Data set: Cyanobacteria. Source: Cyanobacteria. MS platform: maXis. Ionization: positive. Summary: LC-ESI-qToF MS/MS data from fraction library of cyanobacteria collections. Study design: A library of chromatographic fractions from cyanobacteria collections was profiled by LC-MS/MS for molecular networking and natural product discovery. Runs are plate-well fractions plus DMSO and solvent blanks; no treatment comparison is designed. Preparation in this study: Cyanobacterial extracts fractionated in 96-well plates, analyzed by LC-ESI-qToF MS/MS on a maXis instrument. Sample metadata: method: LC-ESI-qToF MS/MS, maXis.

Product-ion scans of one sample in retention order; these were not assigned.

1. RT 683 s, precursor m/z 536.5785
m/e          intensity
536.5789     1.000
534.5879     0.097
534.4575     0.155
533.6152     0.078
533.4522     0.476
532.8524     0.076
498.4083     0.092
495.3748     0.090
492.5405     0.118
492.4420     0.083
482.5912     0.076
471.3757     0.132
470.3759     0.122
469.3677     0.505
469.2242     0.089
453.7854     0.089
438.5258     0.085
399.1664     0.179
377.1974     0.155
373.2223     0.099
318.7783     0.085
311.8486     0.078
311.1917     0.078
269.0877     0.089
266.7261     0.075
226.9525     0.094
151.0709     0.083
142.9373     0.078

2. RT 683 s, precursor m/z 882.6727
m/e          intensity
882.6688     1.000
826.6285     0.181
825.5166     0.181
782.5626     0.193
676.4585     0.240
595.4151     0.227
579.2921     0.189
575.4283     0.260
566.8628     0.172
557.0550     0.181
522.6392     0.240
518.2898     0.181
494.5623     0.311
466.5209     0.198
452.8886     0.210
441.3008     0.265
328.2204     0.177
314.1194     0.193
307.2444     0.185
281.1617     0.172
280.1116     0.206
269.9927     0.240
265.1424     0.198
233.1105     0.172
216.9740     0.172
216.9329     0.177
153.0538     0.202
123.0980     0.189

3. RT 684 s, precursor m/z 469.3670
m/e          intensity
469.3657     1.000
467.5368     0.108
467.3814     0.035
467.3262     0.016
466.8184     0.014
466.5334     0.102
466.3231     0.028
455.9080     0.013
453.3662     0.011
435.3412     0.009
432.3649     0.009
431.3371     0.009
422.4024     0.011
406.7966     0.010
402.2337     0.010
399.0033     0.014
351.1661     0.010
341.1362     0.009
339.8362     0.009
333.9590     0.012
307.1808     0.010
296.3298     0.009
265.9635     0.015
242.2833     0.009
240.3018     0.011
196.9696     0.011
195.0944     0.011
184.8829     0.011

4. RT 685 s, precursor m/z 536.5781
m/e          intensity
536.5711     1.000
534.5862     0.086
534.5452     0.123
534.4692     0.155
534.3747     0.181
533.8350     0.197
533.4495     0.142
533.3297     0.086
532.8511     0.090
532.2816     0.084
470.3678     0.163
469.3634     0.315
469.3243     0.174
453.7807     0.211
441.3702     0.088
399.1732     0.183
378.1882     0.097
336.9332     0.091
287.3177     0.093
285.2973     0.172
284.2995     0.125
269.3026     0.084
264.1285     0.102
254.2854     0.169
249.2246     0.083
225.1723     0.083
198.9913     0.088
142.9377     0.091

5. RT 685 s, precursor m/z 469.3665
m/e          intensity
469.3642     1.000
467.8438     0.033
467.5368     0.322
467.3855     0.029
467.3180     0.084
467.2924     0.054
467.2462     0.046
466.8135     0.028
466.5330     0.453
466.4094     0.033
466.3153     0.034
448.4381     0.025
436.4123     0.025
432.5090     0.025
430.3224     0.024
429.3280     0.028
386.6964     0.028
380.8719     0.025
345.2425     0.027
313.8219     0.042
304.1255     0.030
290.2594     0.027
265.9599     0.036
253.8702     0.025
212.1371     0.024
200.9496     0.026
187.9884     0.024
148.1082     0.025

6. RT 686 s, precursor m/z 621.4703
m/e          intensity
621.4689     1.000
619.5315     0.123
619.4604     0.261
619.4047     0.149
618.5802     0.105
618.4305     0.146
603.4594     0.115
583.2672     0.096
566.5572     0.098
558.5661     0.094
519.3643     0.222
498.2737     0.096
491.3244     0.136
490.4640     0.096
479.3507     0.113
477.3529     0.098
371.2472     0.096
352.7934     0.109
341.2084     0.149
339.1866     0.100
337.1957     0.195
294.9456     0.149
293.1437     0.094
211.0545     0.138
195.0940     0.096
179.1878     0.130
138.0341     0.123
105.0694     0.109

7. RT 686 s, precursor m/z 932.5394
m/e          intensity
932.5381     1.000
930.6367     0.108
928.5810     0.081
915.5185     0.078
902.9075     0.076
793.7106     0.073
776.4701     0.095
690.3230     0.093
684.5021     0.088
677.2685     0.074
661.8153     0.074
652.2712     0.078
649.1897     0.078
634.8541     0.074
566.8863     0.078
505.3261     0.100
494.5624     0.117
480.5322     0.086
429.7240     0.083
404.9075     0.081
363.2461     0.090
269.9981     0.081
259.0842     0.074
245.0009     0.074
226.9532     0.137
224.0863     0.080
157.1050     0.095
135.0038     0.080

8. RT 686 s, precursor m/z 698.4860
m/e          intensity
698.4822     1.000
696.6225     0.084
696.5167     0.130
696.4308     0.155
656.4761     0.084
634.8675     0.135
631.4940     0.095
613.4167     0.095
566.8862     0.119
514.3625     0.119
498.8934     0.099
479.1154     0.108
441.1562     0.093
430.9153     0.095
362.9210     0.181
357.1615     0.084
306.8909     0.090
264.1345     0.091
247.1331     0.090
226.9803     0.086
226.9525     0.466
221.1142     0.091
212.1313     0.106
207.9493     0.099
173.0713     0.106
159.0040     0.088
158.9621     0.099
148.0742     0.090

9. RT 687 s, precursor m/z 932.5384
m/e          intensity
932.5367     1.000
930.5832     0.070
929.8090     0.066
928.6700     0.073
928.5972     0.065
914.5341     0.089
888.5411     0.071
818.4791     0.067
729.4427     0.065
728.7795     0.078
662.4469     0.072
661.4366     0.068
651.2637     0.066
647.3007     0.065
589.2623     0.059
566.9039     0.062
540.3314     0.070
539.3171     0.099
522.6025     0.077
462.2525     0.060
435.1874     0.062
413.2639     0.093
322.1296     0.070
321.2302     0.068
294.9405     0.093
282.2766     0.061
242.9373     0.066
226.9517     0.084

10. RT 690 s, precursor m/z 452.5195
m/e          intensity
452.5202     1.000
450.9248     0.055
450.3673     0.039
450.1898     0.049
449.2993     0.045
416.4708     0.045
415.2006     0.052
414.2644     0.053
413.3454     0.066
413.2705     0.178
407.6964     0.074
386.1755     0.039
385.2368     0.043
385.1966     0.054
384.2826     0.049
359.3810     0.055
283.2105     0.063
261.0618     0.059
259.0336     0.050
258.2750     0.049
256.3055     0.049
256.2704     0.068
232.1994     0.052
228.1145     0.045
218.1301     0.067
216.9179     0.052
173.0821     0.054

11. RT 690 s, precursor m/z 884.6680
m/e          intensity
884.6650     1.000
882.8779     0.118
882.6698     0.505
881.6299     0.147
826.5345     0.191
825.5290     0.254
785.5649     0.131
766.1747     0.131
609.2687     0.154
578.2425     0.123
575.2714     0.126
518.2662     0.126
494.5698     0.333
469.3225     0.175
459.2372     0.131
447.9294     0.128
434.6939     0.131
349.1591     0.120
329.1037     0.128
328.2270     0.141
259.0143     0.120
226.9509     0.278
217.9684     0.120
214.9657     0.120
213.0400     0.120
200.9519     0.128
164.0883     0.115
136.0560     0.115

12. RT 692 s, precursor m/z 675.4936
m/e          intensity
675.4910     1.000
673.6248     0.072
673.5024     0.129
672.4153     0.099
641.9548     0.084
605.3873     0.075
592.2968     0.076
589.2863     0.070
588.4568     0.250
436.2840     0.108
435.2854     0.122
417.2716     0.119
355.2726     0.073
352.2221     0.076
348.2516     0.116
322.2725     0.072
319.2216     0.099
309.2420     0.086
301.1416     0.078
265.1772     0.079
256.9683     0.068
255.0260     0.070
252.8811     0.086
223.0837     0.068
211.0865     0.084
200.8991     0.068
158.9640     0.073
149.1103     0.089

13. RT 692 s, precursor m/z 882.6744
m/e          intensity
882.6635     1.000
880.3811     0.224
837.6424     0.184
826.5395     0.311
825.5381     0.516
783.5291     0.206
779.4870     0.263
641.6633     0.253
640.6750     0.350
576.2766     0.245
575.2638     0.227
531.2350     0.170
516.2877     0.188
494.5650     0.271
478.2823     0.199
473.2274     0.184
460.2522     0.166
438.5067     0.188
383.1321     0.181
362.9253     0.318
291.1861     0.202
232.9092     0.166
226.9507     0.220
214.9700     0.220
200.9512     0.224
144.9406     0.260
127.1108     0.177
106.9588     0.173

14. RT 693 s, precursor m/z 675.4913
m/e          intensity
675.4841     1.000
673.5123     0.132
672.4893     0.115
636.4600     0.104
606.4819     0.122
604.5135     0.100
583.3972     0.104
579.3875     0.094
551.3653     0.098
472.8856     0.096
438.5270     0.100
435.2812     0.198
419.2617     0.132
398.1763     0.151
373.2978     0.107
354.3015     0.104
343.2401     0.096
336.9510     0.102
336.8414     0.094
312.1462     0.111
311.2889     0.094
308.2451     0.113
303.1928     0.094
235.1336     0.177
226.9499     0.132
183.9665     0.100
164.9226     0.102
142.9421     0.117

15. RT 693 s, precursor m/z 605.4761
m/e          intensity
605.4716     1.000
603.5695     0.097
603.5273     0.142
603.4579     0.112
603.4109     0.268
602.5769     0.097
602.4778     0.165
490.2658     0.112
470.2490     0.094
449.3364     0.107
424.3943     0.092
401.9520     0.101
355.0792     0.146
349.2291     0.103
344.1859     0.112
339.1537     0.099
328.0389     0.090
325.2155     0.099
313.3146     0.112
303.2621     0.103
299.2760     0.109
284.2860     0.092
270.1029     0.090
242.9215     0.088
234.2229     0.101
226.9467     0.103
214.1594     0.116
144.0673     0.090

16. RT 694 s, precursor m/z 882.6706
m/e          intensity
882.6644     1.000
880.6083     0.209
879.7015     0.199
835.3970     0.158
827.5337     0.171
826.5279     0.462
825.5251     0.528
822.4424     0.165
818.3554     0.177
815.5057     0.225
778.5175     0.174
745.4855     0.222
680.4539     0.155
676.3990     0.171
640.6702     0.294
601.3958     0.165
591.2600     0.339
575.2648     0.576
547.2712     0.253
544.3735     0.152
493.2491     0.155
492.2993     0.161
486.9842     0.161
485.1809     0.152
305.1920     0.171
243.0053     0.165
226.9494     0.222
158.9649     0.351

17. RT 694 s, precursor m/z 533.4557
m/e          intensity
533.4528     1.000
531.5334     0.110
531.4705     0.047
531.3970     0.068
530.5295     0.144
530.3706     0.092
524.3727     0.048
516.2607     0.048
514.3724     0.047
476.4153     0.076
470.4438     0.048
467.3954     0.047
437.2158     0.046
436.2675     0.058
398.3628     0.096
377.1870     0.052
352.3662     0.077
350.2754     0.049
285.3376     0.048
281.2945     0.046
258.1150     0.065
253.1085     0.103
226.9513     0.150
194.1227     0.058
192.1039     0.049
158.9683     0.048
149.1322     0.054
128.9505     0.045

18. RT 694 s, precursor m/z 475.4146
m/e          intensity
475.4131     1.000
473.4846     0.110
473.3933     0.116
473.3423     0.045
473.2363     0.068
473.1990     0.053
472.4898     0.100
472.3364     0.048
461.1836     0.052
460.3719     0.052
433.3480     0.056
431.3847     0.082
431.3435     0.039
412.3625     0.059
411.3210     0.065
405.1405     0.061
402.8565     0.053
401.3401     0.056
378.9524     0.068
372.1840     0.055
309.2071     0.073
230.9303     0.062
210.1076     0.053
209.0186     0.056
200.9612     0.071
137.0559     0.076
122.0533     0.056
108.0235     0.055

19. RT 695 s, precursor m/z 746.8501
m/e          intensity
746.8459     0.262
744.8241     0.073
744.7356     0.169
744.5256     0.046
744.4406     0.024
743.7068     0.030
743.6161     0.034
742.5396     0.024
725.4709     0.034
724.5331     0.026
711.3854     0.148
710.7044     0.028
710.3848     0.280
709.3786     1.000
693.3457     0.055
653.3163     0.055
644.6252     0.032
610.8771     0.036
583.3546     0.030
474.0072     0.032
342.2397     0.023
317.1982     0.024
313.2903     0.024
263.1315     0.024
251.0848     0.026
240.0211     0.023
226.9495     0.106
158.9703     0.038

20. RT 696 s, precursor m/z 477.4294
m/e          intensity
477.4281     1.000
475.4111     0.124
475.3245     0.031
474.7997     0.010
474.3918     0.013
474.3223     0.015
460.1407     0.010
454.4466     0.009
441.3235     0.010
441.2942     0.011
434.3569     0.010
433.3651     0.009
432.3538     0.014
431.3517     0.024
359.3085     0.010
357.0036     0.010
354.9872     0.009
326.8864     0.009
326.0917     0.009
264.1345     0.009
243.9492     0.009
228.8510     0.009
226.9544     0.010
220.2184     0.013
210.0871     0.011
177.1213     0.012
135.0036     0.009
107.9716     0.010

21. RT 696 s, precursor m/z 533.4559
m/e          intensity
533.4541     1.000
531.9121     0.022
531.3936     0.057
530.6108     0.026
530.5226     0.052
487.4282     0.021
463.4250     0.025
463.1337     0.023
453.3231     0.026
399.3651     0.022
398.3586     0.046
352.3544     0.036
346.8084     0.021
326.8756     0.031
326.3469     0.021
284.2997     0.022
268.3037     0.022
266.1436     0.022
259.1099     0.022
253.0991     0.064
233.1125     0.022
226.9511     0.059
191.1032     0.051
150.1154     0.030
141.0686     0.022
129.0927     0.024
123.1195     0.025
111.0831     0.028

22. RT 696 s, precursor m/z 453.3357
m/e          intensity
453.3330     1.000
451.3783     0.042
451.3458     0.039
435.2823     0.039
419.4202     0.083
413.2668     0.095
411.3724     0.044
401.4099     0.049
385.3022     0.040
385.1912     0.043
384.9647     0.039
382.2480     0.036
366.7745     0.038
350.3791     0.044
301.1724     0.039
256.2985     0.047
255.2387     0.039
255.1465     0.039
252.8850     0.040
216.9217     0.054
205.0410     0.069
191.1889     0.040
188.0432     0.070
187.0361     0.323
171.0482     0.045
152.1706     0.045
121.1008     0.038
95.0903      0.045

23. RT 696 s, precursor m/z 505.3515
m/e          intensity
505.3480     1.000
503.4972     0.280
503.4691     0.217
503.4076     0.223
503.3613     0.169
503.3090     0.126
503.2946     0.140
502.5043     0.443
502.3926     0.126
481.5230     0.129
462.3803     0.163
388.8460     0.137
374.2633     0.131
371.1648     0.226
371.1427     0.149
348.7940     0.137
346.8974     0.126
329.7061     0.126
295.7849     0.149
284.2971     0.143
279.1121     0.134
250.0889     0.126
235.1320     0.126
216.9232     0.146
213.0483     0.146
185.8960     0.154
129.0679     0.146
68.0232      0.166

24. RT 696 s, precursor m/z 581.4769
m/e          intensity
581.4738     1.000
579.4565     0.053
579.2678     0.032
578.3891     0.053
565.6765     0.033
540.3306     0.033
537.4031     0.035
521.5957     0.032
517.8981     0.033
517.4750     0.035
514.9856     0.032
510.5513     0.032
469.3559     0.039
432.3642     0.041
423.7712     0.033
405.1158     0.032
348.9984     0.035
319.9755     0.041
310.8851     0.034
305.1884     0.038
290.1374     0.036
270.3154     0.032
240.2613     0.033
239.2383     0.046
226.9523     0.032
217.1050     0.033
153.1270     0.031
139.1699     0.032

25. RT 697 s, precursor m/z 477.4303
m/e          intensity
477.4270     1.000
475.4131     0.046
475.3654     0.023
475.3247     0.050
475.2399     0.021
463.3776     0.016
458.9927     0.012
457.3953     0.013
457.3102     0.013
445.7574     0.014
437.9766     0.018
434.2653     0.014
433.3403     0.013
431.3561     0.021
431.2886     0.012
411.2308     0.012
408.4228     0.018
391.3002     0.013
362.9183     0.013
301.2136     0.014
286.9258     0.012
256.2637     0.014
243.9428     0.014
226.9671     0.012
226.9461     0.012
216.7531     0.014
213.0917     0.012
169.1016     0.012

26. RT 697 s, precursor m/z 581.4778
m/e          intensity
581.4737     1.000
579.6725     0.038
579.4714     0.025
579.4286     0.038
578.5723     0.028
578.4237     0.056
572.1364     0.023
562.4952     0.025
557.3435     0.028
540.3309     0.049
492.5556     0.025
485.8556     0.028
481.4834     0.025
478.5185     0.025
383.2834     0.029
313.2332     0.033
309.8927     0.023
283.3168     0.025
282.2760     0.027
271.1633     0.024
268.3002     0.023
256.2612     0.024
254.2863     0.027
226.9498     0.025
225.2584     0.027
175.9577     0.030
144.0887     0.033
134.1035     0.023

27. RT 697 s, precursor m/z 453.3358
m/e          intensity
453.3362     1.000
451.3431     0.273
419.4254     0.162
401.4077     0.368
398.3109     0.154
388.8750     0.158
385.1909     0.202
379.2964     0.162
370.9939     0.154
352.8044     0.182
335.3270     0.186
328.7670     0.174
327.1273     0.166
322.3147     0.174
283.2565     0.158
270.3054     0.213
261.1285     0.170
216.9319     0.178
188.0429     0.178
187.0359     0.569
179.1131     0.205
170.1565     0.150
148.9326     0.174
148.8962     0.166
139.1111     0.162
119.0856     0.166
97.0603      0.162
95.0824      0.182

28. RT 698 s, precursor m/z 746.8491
m/e          intensity
746.8452     0.404
744.8359     0.104
744.7329     0.155
712.0722     0.040
711.3731     0.111
710.3785     0.225
709.3791     1.000
694.3510     0.034
693.3384     0.048
659.4243     0.065
632.4341     0.035
518.3552     0.041
495.2897     0.117
466.5337     0.054
417.2740     0.036
413.2633     0.035
399.0580     0.037
372.1639     0.036
311.1481     0.039
300.9270     0.036
265.2708     0.035
254.0734     0.034
226.9558     0.034
222.2014     0.034
200.9535     0.055
175.1482     0.038
158.9612     0.069
147.1216     0.040

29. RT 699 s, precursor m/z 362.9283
m/e          intensity
361.3603     0.038
361.2696     0.227
361.2375     0.056
361.1975     0.057
361.1642     0.115
361.1069     0.036
360.2225     0.044
360.1810     0.036
329.3598     0.044
323.9637     0.041
320.9842     0.039
293.1660     0.049
287.1052     0.038
263.1655     0.060
243.0956     0.045
227.9539     0.037
226.9524     1.000
225.0350     0.042
217.0467     0.041
212.0447     0.035
193.1590     0.049
181.0711     0.037
168.0504     0.038
158.9648     0.537
135.9190     0.041
129.9876     0.035
126.1277     0.037
63.9436      0.041

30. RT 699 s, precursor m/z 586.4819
m/e          intensity
586.4788     1.000
584.4918     0.103
584.4565     0.133
584.3788     0.086
584.2875     0.076
583.6148     0.080
583.4786     0.156
583.4163     0.080
583.3614     0.082
582.4774     0.109
567.2736     0.080
555.6266     0.076
539.1724     0.109
529.4067     0.082
513.4025     0.088
511.3663     0.092
435.3867     0.088
429.2669     0.088
313.2093     0.074
308.1128     0.074
307.3133     0.092
294.9337     0.086
290.1039     0.076
285.2670     0.086
226.9526     0.086
200.0707     0.086
190.0517     0.078
181.1193     0.086

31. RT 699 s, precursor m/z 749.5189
m/e          intensity
749.5181     0.465
747.8540     0.234
747.5311     0.073
747.4250     0.052
746.8492     0.302
746.7486     0.103
746.4825     0.040
745.7412     0.101
713.3724     0.048
712.3800     0.175
711.3823     0.536
710.3851     0.314
709.3793     1.000
696.3505     0.041
693.3415     0.036
685.4550     0.062
681.4517     0.044
680.4469     0.047
614.0932     0.043
495.2931     0.122
488.3031     0.036
467.2596     0.041
252.1423     0.035
243.0862     0.034
226.9503     0.066
224.7843     0.035
207.1784     0.042
158.9666     0.058

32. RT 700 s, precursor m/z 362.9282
m/e          intensity
361.2479     0.214
361.1491     0.123
360.3630     0.100
360.2697     0.053
360.2245     0.085
317.1989     0.063
315.1924     0.089
314.9840     0.080
304.2655     0.089
298.0148     0.082
289.1664     0.083
278.1730     0.083
277.1643     0.100
263.1243     0.056
249.1842     0.101
226.9814     0.165
226.9535     1.000
191.1181     0.071
176.0747     0.072
159.9680     0.080
158.9657     0.931
149.0208     0.065
141.8241     0.072
131.0929     0.078
122.0975     0.072
90.9782      0.118
78.0151      0.076

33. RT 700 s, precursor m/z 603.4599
m/e          intensity
603.4600     1.000
601.4812     0.105
601.3815     0.045
600.4772     0.114
600.2563     0.059
558.5023     0.049
557.4916     0.042
520.5664     0.043
502.4925     0.051
487.3372     0.054
463.2511     0.044
456.3466     0.042
417.3409     0.047
401.0021     0.046
373.2528     0.043
371.1719     0.044
362.9365     0.061
347.2143     0.079
325.0659     0.043
316.3028     0.045
296.1523     0.043
291.1923     0.089
264.1872     0.047
234.1598     0.044
227.9586     0.045
226.9567     0.042
223.0902     0.044
122.0997     0.043

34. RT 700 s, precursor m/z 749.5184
m/e          intensity
749.5164     0.512
747.8506     0.464
747.5864     0.058
747.5255     0.057
746.8478     0.664
746.7562     0.052
745.7412     0.096
730.5574     0.055
713.3734     0.090
712.3856     0.275
711.3806     0.452
710.3862     0.413
709.3806     1.000
693.3525     0.093
682.4149     0.083
681.4603     0.074
649.4659     0.051
562.8469     0.056
523.3474     0.070
467.2682     0.141
340.2332     0.089
291.2276     0.053
285.2272     0.050
226.9510     0.090
215.0318     0.050
211.1564     0.053
149.1374     0.053
107.0826     0.050

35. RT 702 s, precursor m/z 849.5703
m/e          intensity
849.5712     1.000
846.5709     0.118
846.0833     0.059
845.6155     0.089
845.5486     0.076
838.2356     0.078
833.5858     0.080
715.3420     0.058
639.7619     0.075
599.3907     0.063
597.4580     0.065
532.3624     0.067
491.2742     0.058
462.2479     0.064
431.3250     0.063
419.9646     0.064
410.2700     0.060
371.2252     0.080
361.1693     0.067
325.1710     0.058
263.1278     0.068
245.1179     0.058
227.9593     0.059
226.9576     0.141
221.0920     0.056
195.0037     0.060
177.0960     0.061
175.1496     0.058

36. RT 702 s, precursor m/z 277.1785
m/e          intensity
277.1799     1.000
275.1589     0.081
275.1222     0.097
274.1920     0.079
262.1606     0.083
236.0585     0.063
233.0047     0.083
201.0836     0.068
149.0285     0.076

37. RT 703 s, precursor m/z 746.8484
m/e          intensity
746.8463     0.729
744.8284     0.329
744.7377     0.697
743.5668     0.091
743.4752     0.111
711.3828     0.184
710.3906     0.200
709.5892     0.093
709.3864     1.000
683.4400     0.109
669.5475     0.097
647.4967     0.095
610.9197     0.091
538.4962     0.089
521.2932     0.097
503.2292     0.097
490.3131     0.089
478.5352     0.099
470.2790     0.103
469.2788     0.271
305.1732     0.099
274.9735     0.109
263.1266     0.101
227.9593     0.095
226.9536     0.214
203.1093     0.089
203.0894     0.103
179.0399     0.091

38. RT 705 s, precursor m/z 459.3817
m/e          intensity
459.3800     1.000
457.4012     0.036
457.3279     0.067
457.2702     0.040
456.4232     0.039
438.3479     0.062
437.3418     0.056
428.2336     0.038
420.8855     0.034
420.4569     0.039
420.3322     0.169
419.3282     0.415
417.3166     0.033
380.8034     0.048
378.8680     0.039
371.2410     0.039
369.2841     0.039
315.1719     0.038
291.2310     0.037
254.0075     0.042
226.9528     0.076
226.9052     0.049
219.0955     0.039
213.8457     0.038
203.8922     0.039
175.1069     0.033
173.0798     0.037
150.0404     0.036

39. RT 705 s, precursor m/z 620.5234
m/e          intensity
620.5259     1.000
618.4688     0.158
618.4239     0.204
617.4685     0.126
615.5996     0.110
604.5058     0.112
602.4379     0.133
602.4036     0.094
601.4028     0.096
579.4595     0.094
559.2269     0.114
556.4255     0.103
494.5636     0.140
476.2336     0.103
363.2096     0.096
361.2363     0.094
341.2026     0.098
340.3618     0.096
319.2864     0.096
311.2973     0.101
278.2195     0.119
216.9241     0.126
211.0986     0.119
209.0766     0.130
163.1518     0.114
158.9729     0.110
155.0148     0.112
62.9467      0.092

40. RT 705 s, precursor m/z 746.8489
m/e          intensity
746.8488     0.964
745.1379     0.125
744.8246     0.281
744.7365     1.000
744.5192     0.161
743.5429     0.136
728.5256     0.104
711.3550     0.109
710.3854     0.306
709.3799     0.782
682.3873     0.143
680.5898     0.104
680.4498     0.111
676.4462     0.107
608.8809     0.111
583.8752     0.109
575.1036     0.113
566.8911     0.104
520.5256     0.118
497.3068     0.179
419.2357     0.118
416.0532     0.107
414.2344     0.113
362.9404     0.104
229.0898     0.127
226.9520     0.245
169.0791     0.111
109.1040     0.109

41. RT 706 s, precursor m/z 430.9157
m/e          intensity
429.3700     0.067
429.3027     0.085
429.2564     0.101
428.7431     0.062
428.4131     0.038
428.3423     0.049
428.3043     0.119
428.2770     0.048
415.2405     0.059
362.9549     0.059
335.9474     0.052
320.8628     0.073
307.1945     0.066
297.2930     0.066
286.1346     0.049
271.2260     0.071
259.1261     0.064
227.9536     0.115
226.9507     1.000
184.8930     0.085
182.9181     0.056
158.9627     0.185
156.9331     0.055
150.0985     0.078
146.1145     0.060
120.8710     0.049
118.0997     0.055
102.0923     0.067

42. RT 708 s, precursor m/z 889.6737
m/e          intensity
889.6697     1.000
887.5648     0.592
886.6967     0.197
886.6544     0.108
886.5528     0.522
885.6602     0.209
885.5567     0.358
866.2736     0.110
827.5256     0.138
826.5447     0.108
825.5236     0.115
824.7057     0.105
714.5651     0.098
675.4878     0.096
609.2750     0.120
591.2609     0.211
508.3022     0.098
467.3501     0.098
430.9164     0.159
413.2753     0.113
377.1862     0.127
366.2382     0.110
349.2373     0.105
241.1418     0.096
240.0627     0.145
237.1105     0.096
226.9515     0.206
181.0542     0.141

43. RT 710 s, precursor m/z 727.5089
m/e          intensity
727.5066     1.000
725.7153     0.081
725.5154     0.122
725.4067     0.085
725.1503     0.079
725.0217     0.077
724.6342     0.081
724.4869     0.083
724.4377     0.096
690.4579     0.104
686.4346     0.352
685.4340     0.369
663.4617     0.109
661.4377     0.175
660.4562     0.171
660.4192     0.162
657.0493     0.075
438.2614     0.077
403.1447     0.077
379.3676     0.087
352.8916     0.092
263.1207     0.079
262.2567     0.085
226.9483     0.081
217.1027     0.089
212.1088     0.087
185.8884     0.089
126.8934     0.077

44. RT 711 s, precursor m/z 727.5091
m/e          intensity
727.5036     1.000
725.5195     0.071
725.0217     0.080
724.5035     0.074
723.5103     0.093
686.4373     0.117
685.4302     0.237
685.3843     0.055
663.4598     0.085
662.4601     0.070
661.4404     0.076
658.3813     0.062
644.5654     0.063
594.5115     0.061
592.8628     0.055
536.4916     0.054
467.5568     0.073
399.2423     0.070
342.3064     0.061
339.2132     0.063
320.8670     0.109
318.0073     0.065
293.2107     0.071
284.1257     0.059
247.0837     0.059
246.1181     0.059
226.9609     0.055
205.1927     0.071

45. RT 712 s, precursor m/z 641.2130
m/e          intensity
641.2162     1.000
639.4716     0.209
639.4021     0.158
639.3146     0.106
637.4171     0.098
616.2236     0.090
615.2270     0.145
615.1831     0.191
614.2278     0.098
614.1705     0.096
613.2189     0.108
613.1713     0.121
606.3920     0.100
576.3747     0.082
563.2956     0.198
562.2921     0.320
560.5134     0.080
539.1498     0.104
534.2964     0.124
528.1373     0.101
525.1330     0.156
507.5503     0.080
473.2057     0.106
466.0403     0.082
461.2310     0.225
460.2295     0.088
297.2292     0.084
146.1224     0.080

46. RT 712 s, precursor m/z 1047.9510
m/e          intensity
537.4727     0.072
536.4738     0.382
535.4713     1.000
226.9475     0.022

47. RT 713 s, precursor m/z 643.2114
m/e          intensity
643.2153     0.659
641.6278     0.099
641.5513     0.103
641.4553     0.135
641.3925     0.113
641.2161     1.000
640.9451     0.132
640.6353     0.104
640.4413     0.392
639.4124     0.103
615.1716     0.139
614.2051     0.093
613.2104     0.197
606.3976     0.085
563.2958     0.132
562.2968     0.243
541.1373     0.083
525.1340     0.144
516.1774     0.078
515.2465     0.078
462.2341     0.091
461.2334     0.127
440.9293     0.113
433.2394     0.113
354.2101     0.085
321.2604     0.111
321.2311     0.090
278.2236     0.080

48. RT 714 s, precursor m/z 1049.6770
m/e          intensity
1049.6761    1.000
1001.3849    0.081
878.9045     0.080
793.5365     0.091
776.5173     0.127
712.4174     0.081
665.1791     0.081
656.4805     0.083
656.2612     0.099
650.5333     0.108
644.4313     0.083
595.4748     0.081
580.0505     0.083
536.4736     0.176
535.4695     0.473
535.3188     0.083
533.4097     0.083
468.2646     0.080
423.2416     0.083
422.8896     0.095
407.1522     0.108
379.9273     0.081
362.9338     0.100
345.1413     0.106
252.8772     0.097
226.9526     0.225
184.1107     0.080
152.0685     0.093

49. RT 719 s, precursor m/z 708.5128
m/e          intensity
706.9171     0.042
706.6710     0.061
705.6680     0.071
705.5727     0.045
704.9620     0.043
668.5189     0.035
666.6219     0.053
665.6226     0.128
664.6147     0.357
663.6104     1.000
643.5844     0.039
637.5657     0.043
609.5460     0.035
608.5420     0.066
607.5323     0.172
553.4733     0.055
552.4662     0.117
551.4603     0.370
499.0197     0.036
497.3944     0.092
496.3881     0.124
495.3842     0.680
466.6526     0.057
441.3190     0.046
440.3105     0.080
439.3091     0.187
383.2291     0.053
227.0080     0.063

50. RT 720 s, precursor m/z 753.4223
m/e          intensity
751.7100     0.127
750.6920     0.221
750.5670     0.076
749.6865     0.101
738.7704     0.076
728.6350     0.086
712.5502     0.192
711.5464     0.252
710.5522     0.138
709.5534     0.138
687.6044     0.258
686.6003     0.545
685.5971     1.000
647.1884     0.078
553.1219     0.080
431.0150     0.110
426.3444     0.073
419.3336     0.084
360.3433     0.076
305.2555     0.104
285.2483     0.070
244.0021     0.089
228.0120     0.080
206.1867     0.071
159.0024     0.115
143.1433     0.080
130.0235     0.078
94.0867      0.138

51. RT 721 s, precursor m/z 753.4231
m/e          intensity
751.7078     0.119
750.9959     0.058
750.7042     0.084
749.6874     0.141
712.5424     0.114
711.5584     0.093
710.5538     0.074
709.6018     0.095
709.5427     0.141
700.5635     0.052
687.6064     0.239
686.6006     0.464
685.5954     1.000
677.0787     0.057
623.1058     0.053
618.6028     0.053
536.3882     0.058
529.4504     0.056
466.2526     0.054
462.3970     0.057
455.4004     0.067
431.0209     0.051
423.3608     0.058
405.0127     0.059
245.2061     0.051
227.0097     0.098
159.0022     0.059
94.0883      0.061
